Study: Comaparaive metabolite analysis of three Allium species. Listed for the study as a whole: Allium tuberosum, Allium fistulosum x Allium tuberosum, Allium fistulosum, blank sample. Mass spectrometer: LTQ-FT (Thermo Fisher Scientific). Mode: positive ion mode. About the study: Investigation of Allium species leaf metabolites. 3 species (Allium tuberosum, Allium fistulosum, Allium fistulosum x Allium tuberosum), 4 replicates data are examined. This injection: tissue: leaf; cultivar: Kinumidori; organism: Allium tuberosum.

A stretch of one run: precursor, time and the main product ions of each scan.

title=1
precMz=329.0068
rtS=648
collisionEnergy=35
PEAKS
	175.0764|16
	176.9203|10
	232.8794|6
	239.0159|5
	241.1402|5
	250.9979|45
	252.8915|100
	268.9057|12
	283.0570|19
	285.0208|29
	285.8910|8
	287.9597|93
	293.0977|18
	301.1767|6
	305.7851|15
	310.7078|29
	311.3769|15
	319.3393|5
$$$$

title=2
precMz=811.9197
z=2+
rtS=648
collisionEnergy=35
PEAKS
	666.2820|14
	680.2600|46
	681.0264|19
	723.3317|14
	736.7876|100
	737.5002|42
	788.5435|25
	793.2433|4
	794.1152|9
	802.1378|8
	995.4688|4
	1065.4901|4
	1066.4449|8
	1164.5515|7
	1165.5819|19
	1166.5515|7
	1221.6539|4
	1222.5822|7
$$$$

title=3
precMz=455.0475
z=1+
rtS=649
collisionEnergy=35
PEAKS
	319.0535|4
	349.0127|17
	351.0668|4
	393.0264|8
	419.1006|10
	436.9425|100
$$$$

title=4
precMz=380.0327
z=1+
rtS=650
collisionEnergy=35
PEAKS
	311.9065|100
$$$$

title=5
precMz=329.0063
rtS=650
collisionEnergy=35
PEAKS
	98.9614|6
	175.0704|15
	177.0515|7
	195.1701|5
	234.1062|4
	250.9462|32
	252.9659|77
	268.7410|8
	283.0390|37
	284.1421|6
	285.0341|30
	286.1142|17
	287.2924|12
	287.9757|100
	293.1284|16
	300.8909|14
	305.9413|7
	311.1655|24
$$$$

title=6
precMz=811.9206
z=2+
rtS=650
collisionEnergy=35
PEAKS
	666.2753|10
	666.9898|4
	680.2346|40
	681.0461|14
	723.1146|14
	728.5997|3
	736.4743|19
	737.1156|100
	788.5876|19
	793.6315|7
	802.2468|7
	995.5356|3
	1065.4243|3
	1066.4719|6
	1164.5247|7
	1165.5576|17
	1166.5337|6
	1222.5636|6
$$$$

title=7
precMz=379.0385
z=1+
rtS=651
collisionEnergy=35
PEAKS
	310.0057|37
	311.0021|100
$$$$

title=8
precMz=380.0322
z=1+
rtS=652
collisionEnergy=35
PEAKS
	311.9210|100
$$$$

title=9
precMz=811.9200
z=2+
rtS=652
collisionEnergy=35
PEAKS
	665.8608|4
	666.6267|13
	680.2472|47
	681.0562|19
	722.8207|11
	723.5695|5
	736.7867|100
	737.5118|38
	788.5835|27
	793.7521|11
	802.1295|8
	995.6089|5
	1065.4451|4
	1066.5083|8
	1164.6089|10
	1165.5620|16
	1166.5504|6
	1222.6294|7
$$$$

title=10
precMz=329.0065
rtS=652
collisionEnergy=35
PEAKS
	98.9766|6
	175.0648|20
	177.0410|12
	187.0358|10
	239.0491|7
	250.9974|54
	252.9367|75
	262.7786|7
	268.9264|10
	283.0286|27
	284.9791|33
	286.0743|13
	287.3549|24
	288.0202|100
	293.0725|11
	301.1507|6
	305.6826|9
	311.2502|44
$$$$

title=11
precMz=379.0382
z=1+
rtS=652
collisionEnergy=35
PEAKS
	310.0119|32
	310.9845|100
$$$$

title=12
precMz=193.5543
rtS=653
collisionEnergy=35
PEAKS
	114.0724|15
	117.1067|11
	133.0500|10
	137.0705|17
	146.9429|39
	148.9702|70
	150.0433|12
	151.0449|10
	152.0317|57
	153.0393|34
	161.1829|18
	165.0360|28
	166.0039|17
	174.9904|100
	175.9876|69
	176.9412|84
	177.9654|43
	178.8759|16
$$$$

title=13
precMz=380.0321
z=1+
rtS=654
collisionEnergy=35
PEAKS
	311.9304|100
$$$$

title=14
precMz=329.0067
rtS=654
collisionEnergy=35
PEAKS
	175.0448|19
	176.8845|5
	187.1688|17
	226.9587|6
	239.2621|10
	251.0190|50
	252.9083|99
	269.0805|14
	282.9976|18
	284.8651|38
	286.1251|16
	287.9417|100
	292.9747|15
	297.3538|5
	301.2150|10
	305.3626|13
	305.9769|11
	311.0499|32
$$$$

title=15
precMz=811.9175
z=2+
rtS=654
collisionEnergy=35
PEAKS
	666.2493|13
	666.9728|5
	680.4186|64
	681.4692|8
	722.8372|14
	723.6445|4
	728.0855|5
	736.8084|100
	737.5073|41
	788.5569|26
	794.0732|7
	802.2462|7
	1065.4445|4
	1066.5161|7
	1164.5267|8
	1165.4932|18
	1166.5657|6
	1222.5803|8
$$$$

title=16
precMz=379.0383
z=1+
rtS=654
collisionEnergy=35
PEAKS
	309.9930|33
	311.0669|100
$$$$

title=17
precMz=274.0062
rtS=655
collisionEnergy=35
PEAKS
	159.0486|16
	168.1518|40
	186.0246|17
	189.1434|18
	191.0842|16
	203.1884|37
	209.9812|60
	218.1460|17
	227.8141|71
	231.1689|21
	231.9232|19
	233.0657|41
	238.2432|23
	243.9892|23
	246.0512|100
	252.2839|75
	256.1878|99
	259.0014|69
$$$$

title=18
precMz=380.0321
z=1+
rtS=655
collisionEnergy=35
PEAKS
	311.1721|13
	311.9677|100
$$$$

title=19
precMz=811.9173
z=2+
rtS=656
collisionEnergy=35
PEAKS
	665.7746|4
	666.5366|12
	680.2772|48
	681.1364|14
	722.8498|13
	723.5909|4
	736.8574|100
	737.5648|32
	788.5580|22
	793.3760|4
	794.0127|8
	802.2437|8
	1065.5735|4
	1066.5742|7
	1164.5204|8
	1165.5411|18
	1166.5410|5
	1222.6174|7
$$$$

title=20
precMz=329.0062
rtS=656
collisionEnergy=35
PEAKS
	99.1115|4
	174.9052|22
	177.0950|14
	187.0660|9
	238.9799|7
	251.0554|45
	252.9861|100
	269.0524|15
	277.8289|5
	283.2014|27
	285.0757|19
	286.0265|17
	287.1861|13
	287.9168|78
	297.8802|4
	301.2202|13
	305.8911|19
	311.2541|26
$$$$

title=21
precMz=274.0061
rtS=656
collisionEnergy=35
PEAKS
	100.9612|15
	160.1640|8
	191.0238|12
	209.9652|23
	212.0524|8
	217.1624|11
	228.0419|62
	230.0088|73
	231.9127|16
	232.9348|24
	246.1025|100
	250.9653|11
	252.0931|12
	253.1667|9
	255.2895|18
	256.2359|79
	258.2595|22
	259.0711|29
$$$$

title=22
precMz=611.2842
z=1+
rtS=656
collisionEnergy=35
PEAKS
	195.0961|15
	196.1469|6
	236.1290|5
	365.2205|5
	366.2697|12
	368.1949|7
	369.2443|12
	397.2912|47
	398.2791|100
	399.2709|17
	436.2419|9
	437.2691|13
	448.1873|43
	449.2266|100
	450.2432|18
	578.1923|32
	579.1858|8
	593.2405|5
$$$$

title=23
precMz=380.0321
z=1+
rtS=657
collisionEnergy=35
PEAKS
	311.9095|100
	336.0019|3
$$$$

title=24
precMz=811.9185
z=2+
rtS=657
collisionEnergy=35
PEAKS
	666.3143|9
	667.0488|6
	680.2827|37
	681.0379|16
	722.8615|8
	736.4405|16
	737.0826|100
	737.9418|11
	788.3458|13
	789.0005|7
	793.6439|8
	794.6084|4
	802.5774|7
	1066.5425|6
	1164.5330|8
	1165.5122|16
	1166.5363|4
	1222.6355|7
$$$$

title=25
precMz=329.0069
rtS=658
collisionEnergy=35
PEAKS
	174.9693|12
	177.0165|6
	187.1425|11
	250.9825|35
	252.9088|69
	268.9069|6
	282.9965|21
	285.0140|19
	286.1474|9
	288.0112|100
	300.9625|6
	311.1808|19
$$$$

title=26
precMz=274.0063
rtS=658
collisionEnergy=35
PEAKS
	162.1250|27
	172.0788|11
	176.1144|19
	202.2143|27
	203.1042|20
	204.2105|19
	220.0702|18
	228.1339|100
	230.1013|67
	231.1068|11
	232.0116|19
	232.9152|22
	243.7839|17
	246.0563|64
	256.1526|49
	259.1504|28
	260.8241|12
	265.1813|12
$$$$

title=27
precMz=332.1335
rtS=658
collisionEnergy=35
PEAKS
	152.0877|7
	170.1706|7
	314.1667|100
$$$$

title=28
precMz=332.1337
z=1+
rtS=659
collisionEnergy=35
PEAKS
	152.0797|8
	170.2007|7
	314.1019|100
$$$$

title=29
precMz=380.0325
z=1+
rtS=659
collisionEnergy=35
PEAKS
	311.9140|100
$$$$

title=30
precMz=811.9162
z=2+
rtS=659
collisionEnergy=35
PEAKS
	666.2321|15
	667.1843|5
	680.2176|50
	681.0939|21
	722.8127|13
	723.5393|4
	727.6995|4
	728.5539|4
	736.7624|100
	737.6469|45
	788.5346|22
	793.6548|10
	802.1720|10
	1066.4393|7
	1164.6536|9
	1165.5491|19
	1166.5785|7
	1222.5714|6
$$$$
